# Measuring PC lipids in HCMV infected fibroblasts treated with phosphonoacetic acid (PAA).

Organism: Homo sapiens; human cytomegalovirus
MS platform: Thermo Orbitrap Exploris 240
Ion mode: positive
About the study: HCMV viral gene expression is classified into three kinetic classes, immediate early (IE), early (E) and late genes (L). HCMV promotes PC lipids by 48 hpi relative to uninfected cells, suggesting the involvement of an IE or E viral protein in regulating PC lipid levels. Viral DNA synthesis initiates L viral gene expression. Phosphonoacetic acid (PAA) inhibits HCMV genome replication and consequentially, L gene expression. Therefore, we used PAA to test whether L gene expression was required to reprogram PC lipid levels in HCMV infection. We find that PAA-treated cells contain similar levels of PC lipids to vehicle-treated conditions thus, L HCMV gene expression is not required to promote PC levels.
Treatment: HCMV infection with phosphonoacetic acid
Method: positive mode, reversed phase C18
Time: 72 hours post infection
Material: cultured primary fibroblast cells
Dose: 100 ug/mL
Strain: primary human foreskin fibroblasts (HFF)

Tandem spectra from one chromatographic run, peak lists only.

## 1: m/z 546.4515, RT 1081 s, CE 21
128.1563 = 465, 156.1387 = 999, 159.1326 = 398, 315.1737 = 382
324.0608 = 410, 478.4859 = 460

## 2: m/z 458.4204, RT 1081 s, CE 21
56.0159 = 968, 121.8456 = 997, 130.0746 = 888, 303.3729 = 861
321.7431 = 999, 365.3029 = 910

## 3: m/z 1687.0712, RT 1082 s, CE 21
204.5010 = 752, 244.4046 = 881, 398.8391 = 906, 713.8353 = 985
736.7595 = 892, 1205.4033 = 935, 1674.5339 = 999

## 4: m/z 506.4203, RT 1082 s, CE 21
73.0801 = 791, 116.1069 = 999, 249.1945 = 822, 294.2381 = 864
466.8172 = 792

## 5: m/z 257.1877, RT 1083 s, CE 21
194.1750 = 9, 195.0131 = 41, 209.9395 = 10, 218.1122 = 9
235.1919 = 9, 257.1876 = 999

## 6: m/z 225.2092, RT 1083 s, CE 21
88.1121 = 174, 100.1120 = 877, 102.1277 = 999, 143.1178 = 110

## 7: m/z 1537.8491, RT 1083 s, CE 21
187.7372 = 871, 229.8690 = 903, 393.4532 = 921, 484.0704 = 972
693.4099 = 999, 1437.2119 = 903

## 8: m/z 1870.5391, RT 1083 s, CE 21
202.0655 = 999, 220.0959 = 761, 231.2541 = 724, 407.9797 = 601
743.4003 = 753, 770.4993 = 647, 787.7104 = 784, 1339.0385 = 846

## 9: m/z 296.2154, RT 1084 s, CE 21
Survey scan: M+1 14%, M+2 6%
125.1072 = 211, 207.1855 = 428, 296.2153 = 999

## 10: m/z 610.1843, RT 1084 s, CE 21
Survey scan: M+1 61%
221.0841 = 166, 257.9495 = 111, 285.0099 = 127, 299.0608 = 135
332.3444 = 106, 336.0339 = 106, 355.0697 = 999, 513.0911 = 97
537.5364 = 145, 582.6188 = 101, 610.1836 = 895

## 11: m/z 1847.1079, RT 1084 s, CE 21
161.4204 = 731, 165.5382 = 651, 179.8807 = 743, 189.0353 = 756
190.0870 = 670, 225.9712 = 723, 240.4074 = 705, 319.4113 = 785
562.7117 = 711, 776.0348 = 738, 928.5787 = 701, 1182.5343 = 999
1477.9609 = 833

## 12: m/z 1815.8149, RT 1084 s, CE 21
169.3828 = 720, 181.8028 = 727, 192.1291 = 645, 253.9471 = 816
278.5643 = 652, 285.3525 = 643, 363.0645 = 830, 402.8442 = 637
450.1523 = 641, 495.2409 = 597, 666.7520 = 764, 709.9458 = 682
789.8672 = 591, 1280.8269 = 673, 1681.1127 = 999, 1774.7372 = 852

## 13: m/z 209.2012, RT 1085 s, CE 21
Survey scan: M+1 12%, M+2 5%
149.0233 = 39, 209.2010 = 999

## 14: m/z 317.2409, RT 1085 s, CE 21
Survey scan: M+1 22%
102.1277 = 999, 180.1114 = 73, 215.1407 = 80

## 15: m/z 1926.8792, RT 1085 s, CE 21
171.0548 = 772, 171.4379 = 623, 212.4077 = 560, 225.2062 = 623
290.1707 = 860, 309.3190 = 707, 395.1564 = 666, 549.1196 = 616
1106.9603 = 681, 1421.2693 = 999, 1743.0314 = 781, 1847.8223 = 692

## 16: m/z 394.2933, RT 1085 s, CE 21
64.9194 = 353, 67.0723 = 351, 72.0889 = 409, 84.9578 = 336
151.0278 = 810, 169.0642 = 323, 209.1176 = 999, 325.6891 = 432
368.9769 = 368

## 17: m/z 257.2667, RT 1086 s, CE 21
88.0761 = 10, 122.9818 = 9, 195.0127 = 33, 196.0052 = 12
200.9332 = 9, 257.2669 = 999

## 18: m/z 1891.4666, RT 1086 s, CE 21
161.7225 = 981, 259.9146 = 816, 326.4985 = 895, 388.5333 = 883
648.7125 = 976, 698.0312 = 999

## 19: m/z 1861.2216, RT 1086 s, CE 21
162.5403 = 999, 182.9964 = 981, 192.2300 = 910, 195.0758 = 966
219.5134 = 828, 262.4207 = 796, 463.9475 = 941, 1029.6112 = 942
1726.3907 = 978

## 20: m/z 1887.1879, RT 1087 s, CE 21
204.8898 = 999, 227.6629 = 889, 347.4849 = 852, 391.1589 = 943
536.1018 = 991, 1102.8496 = 995

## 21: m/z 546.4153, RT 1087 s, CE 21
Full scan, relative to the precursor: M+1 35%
67.0394 = 200, 71.0613 = 208, 88.0841 = 201, 105.1015 = 243
156.1383 = 999, 165.1264 = 258, 211.1961 = 212, 409.7557 = 202
415.5100 = 246, 463.8226 = 223, 474.9138 = 215

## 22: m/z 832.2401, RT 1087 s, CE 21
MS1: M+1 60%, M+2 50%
102.1276 = 101, 170.1544 = 131, 194.9573 = 88, 221.0840 = 99
281.0511 = 75, 299.0609 = 123, 312.6892 = 71, 313.2879 = 69
355.0702 = 538, 403.3864 = 74, 415.0355 = 93, 437.9373 = 80
462.4823 = 62, 464.1331 = 75, 497.2649 = 69, 832.2392 = 999

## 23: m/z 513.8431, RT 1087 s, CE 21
59.3249 = 645, 71.3275 = 669, 98.2337 = 647, 154.9842 = 642
174.8621 = 699, 233.5573 = 635, 246.4036 = 675, 408.7859 = 999

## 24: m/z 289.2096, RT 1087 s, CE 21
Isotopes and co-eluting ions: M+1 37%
55.9131 = 135, 88.1121 = 999, 93.9670 = 110, 162.8990 = 119
233.0177 = 115

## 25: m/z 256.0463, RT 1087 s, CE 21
88.0758 = 80, 125.1074 = 90, 194.0093 = 663, 256.0462 = 999

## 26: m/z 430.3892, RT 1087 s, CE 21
60.0809 = 273, 64.9774 = 132, 152.9548 = 79, 158.9640 = 999
164.0601 = 75, 211.8215 = 78, 231.0789 = 82, 269.2398 = 79
282.7903 = 75, 298.8649 = 65

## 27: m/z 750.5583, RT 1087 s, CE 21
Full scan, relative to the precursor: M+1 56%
88.1120 = 999, 750.5581 = 619

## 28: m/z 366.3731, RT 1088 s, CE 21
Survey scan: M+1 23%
284.2943 = 82, 366.3728 = 999

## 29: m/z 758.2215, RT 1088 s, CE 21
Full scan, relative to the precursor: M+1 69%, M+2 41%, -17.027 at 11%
95.9746 = 195, 97.0445 = 200, 113.9905 = 197, 149.0447 = 329
201.1525 = 186, 225.0433 = 237, 281.0519 = 520, 285.0112 = 228
299.0622 = 999, 300.0623 = 620, 341.0204 = 273, 355.0704 = 242
359.0288 = 510, 360.0293 = 296, 409.9651 = 184, 415.0377 = 368
416.0378 = 378, 429.0900 = 289, 504.1085 = 246, 527.2567 = 187
529.9189 = 198, 544.8283 = 191, 647.4661 = 208

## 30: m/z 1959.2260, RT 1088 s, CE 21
172.6504 = 853, 234.1009 = 940, 591.0149 = 928, 794.5000 = 914
811.3256 = 999
